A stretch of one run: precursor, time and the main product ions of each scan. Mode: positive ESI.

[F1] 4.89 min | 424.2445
107.0820	36
147.0805	36
171.0864	36
171.1370	999
172.1375	66
205.0760	35
283.2287	126
405.2994	41
406.7436	46
409.2798	151

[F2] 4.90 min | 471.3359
89.0598	39
133.0851	50
171.1368	999
172.1403	84
453.3062	187
454.3175	46
471.3337	50

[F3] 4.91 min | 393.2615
145.0978	56
187.9691	60
213.1633	56
255.1986	67
273.1806	58
306.1360	61
355.2606	65
373.2713	61
391.2431	78
393.2578	999

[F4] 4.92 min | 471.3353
89.0588	20
171.1369	999
172.1402	114
177.1149	27
453.3073	158
454.3101	45

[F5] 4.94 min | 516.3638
89.0582	43
133.0863	28
171.1367	999
172.1405	110
177.1128	34
497.3307	217
498.3305	48
514.3553	219

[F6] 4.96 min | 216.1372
92.0562	23
94.9447	23
97.0633	999
107.0812	31
115.1044	33
120.0782	162
129.1276	26
174.9505	21
202.0678	29
216.1352	330

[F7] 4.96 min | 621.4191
245.9347	162
246.9216	134
247.9328	134
331.9528	232
393.9684	262
475.9951	141
477.9903	225
540.0068	417
558.0131	195
621.4184	999

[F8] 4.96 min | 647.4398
89.0593	68
133.0849	48
171.1370	999
172.1401	111
177.1118	33
221.1461	29
629.4116	89
630.4081	34
631.4229	29
647.4401	179

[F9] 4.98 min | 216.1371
96.9556	29
97.0633	999
98.0667	65
108.8507	26
120.0807	192
208.0287	21
216.1367	374

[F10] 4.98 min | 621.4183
287.9493	161
289.9428	109
331.9543	160
393.9668	131
455.9894	168
475.9891	177
477.9890	126
540.0064	415
558.0130	179
621.4180	999

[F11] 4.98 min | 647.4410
89.0600	110
133.0832	71
171.1365	999
172.1386	83
215.1652	23
629.4092	112
630.4139	33
647.4424	169

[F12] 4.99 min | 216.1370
91.0580	24
97.0626	999
103.0520	25
117.0700	28
120.0794	267
129.1225	26
131.0839	23
135.1161	24
174.9509	28
216.1389	254

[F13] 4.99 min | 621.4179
245.9324	105
247.9327	106
289.9453	107
331.9512	128
393.9683	214
475.9950	104
477.9833	191
540.0068	311
558.0173	155
621.4173	999

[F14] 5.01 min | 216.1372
97.0634	999
120.0769	174
138.9827	70
141.9789	50
170.9832	34
172.0743	84
197.1048	34
199.1693	34
216.1377	372

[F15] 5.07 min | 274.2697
88.0718	206
145.0960	134
219.1545	141
233.1637	134
239.2039	134
246.1436	95
251.7658	151
256.0877	88
256.2719	95
274.2717	999

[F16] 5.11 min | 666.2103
177.1144	199
468.1273	223
516.1481	203
525.1357	304
528.1415	213
530.1298	297
648.1923	631
649.2109	429
650.2094	584
666.2034	999

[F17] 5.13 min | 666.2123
513.1294	94
514.1193	76
525.1409	117
526.1398	86
648.2018	398
649.2032	96
650.2121	540
651.2111	187
652.2191	105
666.2118	999

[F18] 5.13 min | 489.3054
85.0294	128
103.0367	124
153.0401	683
181.1582	114
234.1503	124
339.2063	128
426.1239	135
432.3078	121
446.3428	182
489.3045	999

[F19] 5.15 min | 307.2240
110.0955	37
132.0793	52
135.0850	49
139.1127	46
165.0890	83
264.1219	39
274.0660	45
286.0974	46
289.2089	108
307.2213	999

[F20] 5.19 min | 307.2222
135.1145	115
143.0446	112
148.1121	123
154.9403	80
177.0046	106
178.0359	74
209.1172	89
287.2111	80
305.1641	106
307.2213	999

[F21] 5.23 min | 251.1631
91.0526	114
104.1139	116
129.0737	91
137.1313	101
185.9305	85
195.1022	194
196.1034	109
205.0993	78
235.0624	78
251.1610	999

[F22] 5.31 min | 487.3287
89.0571	157
147.1173	178
217.1545	136
229.1591	127
404.1792	125
442.2028	175
445.2897	151
471.3491	125
485.3166	199
487.3239	999

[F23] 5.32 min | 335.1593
83.0850	63
99.0812	63
107.0859	70
137.0908	68
212.1430	70
228.2172	79
263.0720	72
281.1882	101
295.1359	72
335.1590	999

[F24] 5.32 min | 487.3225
95.0835	72
353.2337	107
413.2531	89
424.3279	74
471.3025	80
471.3445	206
484.2991	94
485.3141	80
485.3562	94
487.3233	999

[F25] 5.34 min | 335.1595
113.0906	66
121.0984	87
138.0922	75
184.0744	66
236.2293	98
287.2313	75
301.1708	75
302.6816	78
333.2104	69
335.1610	999

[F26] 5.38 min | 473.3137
137.0448	909
155.0067	63
211.1351	57
299.2611	336
300.2625	112
405.1589	160
406.1620	52
410.1607	76
471.3119	107
473.3112	999

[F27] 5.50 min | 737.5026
79.0530	70
117.0706	68
131.0884	73
133.0930	68
297.1815	208
315.1933	108
677.3365	73
734.3760	87
735.4954	89
737.5062	999

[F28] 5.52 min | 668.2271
467.1256	233
513.1347	146
525.1272	271
526.1364	289
528.1354	225
650.2133	999
651.2128	506
652.2184	544
665.3182	488
666.3255	340

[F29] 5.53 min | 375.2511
181.0968	36
219.0639	42
233.1563	33
315.1460	33
328.7900	39
358.2359	49
373.2298	55
373.2708	35
373.7386	47
375.2486	999

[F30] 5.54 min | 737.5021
131.0812	32
141.0740	21
175.1500	19
435.2488	20
496.8178	20
731.7605	20
734.3839	22
734.5679	34
735.3397	22
737.5067	999

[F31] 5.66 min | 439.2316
95.0901	59
160.0990	65
162.9874	55
177.1632	104
319.1869	166
377.2395	64
379.2059	124
437.1866	130
437.2511	186
439.2329	999

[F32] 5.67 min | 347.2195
95.0879	74
149.1322	82
191.1833	119
223.0635	102
227.1982	94
245.0992	91
259.1368	82
259.1664	85
305.1591	85
347.2160	999

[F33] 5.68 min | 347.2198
120.0800	81
128.0690	76
137.1300	63
178.0802	66
191.1448	46
269.2148	86
272.3269	56
331.2874	48
336.7244	51
347.2189	999

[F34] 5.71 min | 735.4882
108.0872	136
135.1141	178
177.1127	211
184.0722	162
188.1550	143
233.0473	162
524.2756	140
732.4296	140
733.4919	246
735.4858	999

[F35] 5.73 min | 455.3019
120.0802	106
137.0461	840
155.0096	106
163.0691	194
175.1501	106
191.0892	122
293.1948	131
323.2393	169
371.1489	172
455.3009	999

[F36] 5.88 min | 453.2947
95.0886	55
128.0268	71
227.0710	39
366.2278	45
366.2613	39
369.4305	46
435.2773	71
437.3083	55
451.2296	108
453.2918	999

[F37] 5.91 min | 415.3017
121.0690	53
139.0745	83
147.0775	69
297.2013	84
327.2133	66
373.2692	97
381.1531	50
397.3087	95
413.3192	61
415.3051	999

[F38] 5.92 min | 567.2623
89.0595	65
133.0834	124
165.0926	102
233.1850	71
395.2157	82
407.1936	94
493.7709	71
539.2554	68
564.3254	88
567.2593	999

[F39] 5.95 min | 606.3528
145.0995	263
159.1146	354
173.1311	229
229.1963	473
409.2521	287
469.2812	453
529.2957	580
547.2870	220
603.4094	999
604.4149	552

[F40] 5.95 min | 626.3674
133.0846	93
286.0702	139
331.9608	60
541.0029	81
622.0338	63
623.0299	999
623.3087	313
624.0335	189
624.3124	126
626.3652	147

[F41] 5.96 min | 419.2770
161.0928	85
177.1618	212
179.0367	120
195.1854	95
312.2493	110
344.2292	122
357.2241	81
384.3297	81
417.2162	112
419.2792	999

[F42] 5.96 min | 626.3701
89.0588	77
227.9258	80
246.9237	120
286.0646	160
414.9769	85
559.0261	77
623.0298	999
623.3060	474
624.0358	395
624.3153	174

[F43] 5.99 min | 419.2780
91.0558	68
115.0235	78
151.0706	104
161.1338	61
170.0310	59
177.0919	63
177.1631	59
178.0977	63
417.2642	149
419.2770	999

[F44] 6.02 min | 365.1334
81.0703	104
133.0853	88
154.1223	152
171.1363	91
177.1158	101
227.1855	114
308.3752	130
320.6789	104
363.3074	104
365.1344	999

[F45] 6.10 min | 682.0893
89.0581	755
133.0844	721
166.0884	227
177.1107	619
221.1396	364
247.2059	305
291.2301	233
680.0992	609
680.4328	999
682.0874	845

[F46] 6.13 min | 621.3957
89.0587	946
121.0630	268
133.0847	999
166.0905	248
177.1105	571
221.1366	246
247.2043	282
291.2314	214
540.0043	366
621.3940	343

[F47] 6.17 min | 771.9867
89.0586	225
133.0854	275
177.1114	208
221.1376	122
247.2046	120
265.1635	90
291.2320	124
768.9850	891
769.4874	999
769.9873	380

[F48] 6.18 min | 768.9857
87.0437	79
89.0585	173
133.0852	276
177.1110	145
247.2055	93
291.2310	106
757.9962	67
766.5097	518
767.0124	454
768.9868	999

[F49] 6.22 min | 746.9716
89.0587	221
133.0848	320
177.1114	154
227.1998	999
228.2030	161
247.2054	136
291.2329	95
744.4954	345
744.9991	317
746.9705	557

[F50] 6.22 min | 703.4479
89.0590	187
133.0846	247
177.1113	111
221.1385	85
227.1998	999
228.2033	146
247.2051	83
700.4695	152
700.9700	164
703.4487	321

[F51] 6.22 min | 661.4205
89.0586	150
133.0850	177
177.1106	106
227.1996	999
228.2029	186
641.4462	80
658.4750	479
658.9196	324
659.4225	248
659.4767	203

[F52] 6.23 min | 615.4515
89.0585	134
133.0854	155
177.1116	102
227.1998	999
228.2033	151
597.4219	162
598.4266	52
606.3799	48
612.4169	52
615.4531	162

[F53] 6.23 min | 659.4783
89.0587	143
133.0848	166
177.1109	80
227.2000	999
228.2032	147
291.2294	51
641.4470	127
656.4407	79
656.9415	48
659.4780	182

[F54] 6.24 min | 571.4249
89.0589	75
133.0851	113
177.1117	69
221.1378	33
227.1998	999
228.2033	145
553.3954	231
554.3998	77
562.3562	30
571.4261	155

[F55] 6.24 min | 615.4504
89.0589	115
133.0845	110
177.1120	48
227.1995	999
228.2030	143
247.2050	34
597.4217	110
598.4266	38
612.4191	33
615.4501	140

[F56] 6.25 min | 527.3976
89.0585	75
133.0844	89
155.0977	20
177.1106	43
221.1359	23
227.1997	999
228.2032	147
509.3673	142
510.3704	34
527.3986	64

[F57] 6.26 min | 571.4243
89.0587	83
133.0849	101
177.1105	49
221.1350	27
227.1999	999
228.2031	160
553.3951	172
554.3959	53
562.3545	33
571.4261	118

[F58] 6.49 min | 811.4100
571.3308	78
631.3415	106
691.3678	109
749.4055	72
751.3937	134
752.3885	74
807.4243	79
808.4261	79
809.4290	323
811.4136	999

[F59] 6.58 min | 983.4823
624.3674	53
683.3806	79
743.4081	100
803.4146	74
863.4390	69
923.4694	173
924.4756	60
979.4764	109
981.5023	352
983.4882	999

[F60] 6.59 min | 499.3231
289.1914	226
311.6980	132
316.2306	90
396.3299	96
496.2924	297
496.3243	406
496.8381	354
497.3014	193
497.3336	249
499.3266	999

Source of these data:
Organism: Homo sapiens
MS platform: maXis
Study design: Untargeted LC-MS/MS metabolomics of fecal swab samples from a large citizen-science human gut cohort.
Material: feces
Extract: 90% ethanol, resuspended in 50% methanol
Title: AmericanGut3K dataset
Repository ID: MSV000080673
